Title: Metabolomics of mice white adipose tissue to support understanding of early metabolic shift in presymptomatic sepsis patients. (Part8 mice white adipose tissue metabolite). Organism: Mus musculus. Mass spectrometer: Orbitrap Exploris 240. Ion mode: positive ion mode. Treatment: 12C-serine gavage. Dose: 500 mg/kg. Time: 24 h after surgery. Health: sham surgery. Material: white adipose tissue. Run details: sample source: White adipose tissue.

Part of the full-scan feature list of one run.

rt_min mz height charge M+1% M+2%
12.09 415.211 7.0e4 - - -
12.09 337.932 6.5e4 - - -
12.09 97.101 6.4e4 - - -
12.09 158.962 6.3e4 - - -
12.09 207.138 5.3e4 - - -
12.10 746.562 1.2e5 - - -
12.10 511.327 6.0e4 - - -
12.10 230.890 5.5e4 - - -
12.10 256.300 5.5e4 - - -
12.12 388.342 1.4e5 - - -
12.12 609.881 6.3e4 - - -
12.12 103.050 6.1e4 - - -
12.13 631.393 8.4e4 - - -
12.13 719.703 7.7e4 - - -
12.13 88.087 6.4e4 - - -
12.14 469.295 8.8e4 - - -
12.14 193.143 8.2e4 - - -
12.14 192.008 6.1e4 - - -
12.15 510.400 2.7e5 1 35 -
12.15 143.070 8.4e4 - - -
12.15 218.211 6.5e4 - - -
12.15 522.753 6.2e4 - - -
12.15 239.127 5.9e4 - - -
12.16 150.112 7.8e4 - - -
12.16 326.147 5.9e4 - - -
12.16 308.279 5.2e4 - - -
12.17 702.536 1.4e5 - - -
12.17 730.531 8.3e4 - - -
12.17 287.269 5.9e4 - - -
12.17 376.820 5.4e4 - - -
12.18 477.301 7.9e4 - - -
12.18 213.185 7.7e4 - - -
12.18 330.009 7.4e4 - - -
12.18 153.127 6.5e4 - - -
12.18 88.039 5.8e4 - - -
12.19 658.510 1.8e5 1 44 -
12.19 89.964 8.2e4 - - -
12.19 543.842 7.4e4 - - -
12.20 619.527 7.0e4 - - -
12.20 106.086 6.5e4 - - -
12.20 246.178 6.4e4 - - -
12.20 133.959 6.2e4 - - -
12.20 361.222 6.0e4 - - -
12.20 549.455 6.0e4 - - -
12.20 551.345 5.7e4 - - -
12.20 328.012 5.3e4 - - -
12.21 344.316 1.7e5 - - -
12.21 115.039 1.4e5 - - -
12.21 573.358 7.5e4 - - -
12.21 88.022 7.0e4 - - -
12.21 319.284 6.5e4 - - -
12.22 267.230 8.9e4 - - -
12.22 237.221 7.4e4 - - -
12.22 538.539 6.6e4 - - -
12.22 246.243 6.1e4 - - -
12.22 599.456 5.6e4 - - -
12.22 141.001 5.4e4 - - -
12.22 615.455 5.3e4 - - -
12.24 565.855 8.8e4 - - -
12.24 491.309 8.3e4 - - -
12.25 614.484 2.3e5 1 32 -
12.25 466.374 2.0e5 - - -
12.25 337.272 9.3e4 - - -
12.25 245.051 6.1e4 - - -
12.25 225.185 5.8e4 - - -
12.25 423.275 5.5e4 - - -
12.26 184.133 6.0e4 - - -
12.26 154.123 5.7e4 - - -
12.27 297.279 1.8e5 - - -
12.27 284.267 6.4e4 - - -
12.27 469.329 6.2e4 - - -
12.27 347.125 6.1e4 - - -
12.28 570.458 2.5e5 1 35 -
12.28 196.126 6.6e4 - - -
12.28 326.147 6.6e4 - - -
12.29 642.479 2.0e5 1 34 -
12.29 309.240 9.4e4 - - -
12.29 528.768 8.1e4 - - -
12.29 253.180 8.0e4 - - -
12.29 244.227 7.6e4 - - -
12.29 470.812 6.7e4 - - -
12.29 125.032 6.5e4 - - -
12.29 155.047 5.2e4 - - -
12.30 474.416 1.0e5 - - -
12.30 223.169 1.0e5 - - -
12.30 467.875 9.6e4 - - -
12.30 249.206 7.5e4 - - -
12.30 331.889 6.4e4 - - -
12.31 526.431 2.5e5 1 32 -
12.31 632.277 7.2e4 - - -
12.31 197.117 7.0e4 - - -
12.31 489.314 6.7e4 - - -
12.31 168.102 6.2e4 - - -
12.31 181.987 6.0e4 - - -
12.31 522.753 5.6e4 - - -
12.31 495.345 5.3e4 - - -
12.32 85.101 8.1e4 - - -
12.32 177.956 7.5e4 - - -
12.32 287.258 6.8e4 - - -
12.32 193.159 5.6e4 - - -
12.33 471.796 6.9e4 - - -
12.33 206.988 6.8e4 - - -
12.35 422.348 1.1e5 - - -
12.35 521.773 7.5e4 - - -
12.35 139.075 7.3e4 - - -
12.36 479.371 3.6e5 - - -
12.36 670.233 7.2e4 - - -
12.37 257.247 7.7e4 - - -
12.37 251.164 5.2e4 - - -
12.38 482.405 2.9e5 1 30 -
12.38 598.453 2.2e5 1 42 -
12.39 439.378 2.4e5 - - -
12.39 480.373 1.1e5 - - -
12.39 70.073 6.9e4 - - -
12.39 587.869 6.4e4 - - -
12.39 422.804 5.7e4 - - -
12.40 438.379 2.7e5 - - -
12.40 385.379 2.0e5 - - -
12.40 253.142 7.1e4 - - -
12.40 152.969 5.9e4 - - -
12.40 158.118 5.7e4 - - -
12.40 73.969 5.7e4 - - -
12.41 313.274 3.5e5 1 22 -
12.41 289.274 3.0e5 - - -
12.41 119.086 6.7e4 - - -
12.41 127.112 6.2e4 - - -
12.41 684.297 6.2e4 - - -
12.41 199.133 6.1e4 - - -
12.41 303.289 5.8e4 - - -
12.42 394.353 2.0e5 - - -
12.42 377.326 9.6e4 - - -
12.42 332.289 8.7e4 - - -
12.42 306.300 8.4e4 - - -
12.42 238.099 7.7e4 - - -
12.42 267.268 7.6e4 - - -
12.42 440.382 7.5e4 - - -
12.42 315.253 6.9e4 - - -
12.42 565.855 6.8e4 - - -
12.42 469.329 6.6e4 - - -
12.42 114.055 5.7e4 - - -
12.43 369.240 6.5e4 - - -
12.43 192.008 6.1e4 - - -
12.43 218.211 6.1e4 - - -
12.43 422.311 5.9e4 - - -
12.43 511.328 5.7e4 - - -
12.44 333.300 2.6e5 1 20 -
12.44 427.303 1.9e5 - - -
12.44 387.310 7.1e4 - - -
12.44 631.392 6.8e4 - - -
12.44 233.175 6.6e4 - - -
12.44 88.087 6.0e4 - - -
12.44 237.221 5.9e4 - - -
12.45 556.441 7.5e4 - - -
12.45 521.829 7.1e4 - - -
12.45 135.969 5.6e4 - - -
12.45 202.144 5.4e4 - - -
12.47 554.428 2.1e5 1 33 -
12.47 305.247 7.7e4 - - -
12.47 230.890 6.4e4 - - -
12.47 193.159 6.1e4 - - -
12.48 350.327 1.8e5 - - -
12.48 297.242 7.0e4 - - -
12.48 246.243 5.6e4 - - -
12.48 481.890 5.3e4 - - -
12.49 348.275 2.2e5 - - -
12.49 380.301 8.0e4 - - -
12.49 177.112 5.9e4 - - -
12.50 143.107 6.9e4 - - -
12.51 97.101 9.0e4 - - -
12.51 337.932 6.9e4 - - -
12.51 454.767 5.7e4 - - -
12.52 89.964 6.6e4 - - -
12.52 268.227 6.2e4 - - -
12.52 549.507 5.9e4 - - -
12.52 114.066 5.7e4 - - -
12.53 315.134 8.4e4 - - -
12.53 587.868 8.2e4 - - -
12.53 183.174 7.2e4 - - -
12.53 288.290 6.5e4 - - -
12.53 237.221 6.4e4 - - -
12.53 67.054 6.1e4 - - -
12.54 510.400 1.9e5 1 32 -
12.54 297.082 6.9e4 - - -
12.54 452.394 5.8e4 - - -
12.55 546.488 7.7e4 - - -
12.55 431.777 7.4e4 - - -
12.55 225.185 6.5e4 - - -
12.56 230.183 7.2e4 - - -
12.56 538.539 7.0e4 - - -
12.56 496.421 6.1e4 - - -
12.56 73.969 6.1e4 - - -
12.56 580.783 5.5e4 - - -
12.58 760.581 1.0e5 - - -
12.58 267.268 7.0e4 - - -
12.58 168.102 6.9e4 - - -
12.58 521.772 6.0e4 - - -
12.58 511.328 5.8e4 - - -
12.58 196.126 5.3e4 - - -
12.59 183.138 8.5e4 - - -
12.59 279.232 8.0e4 - - -
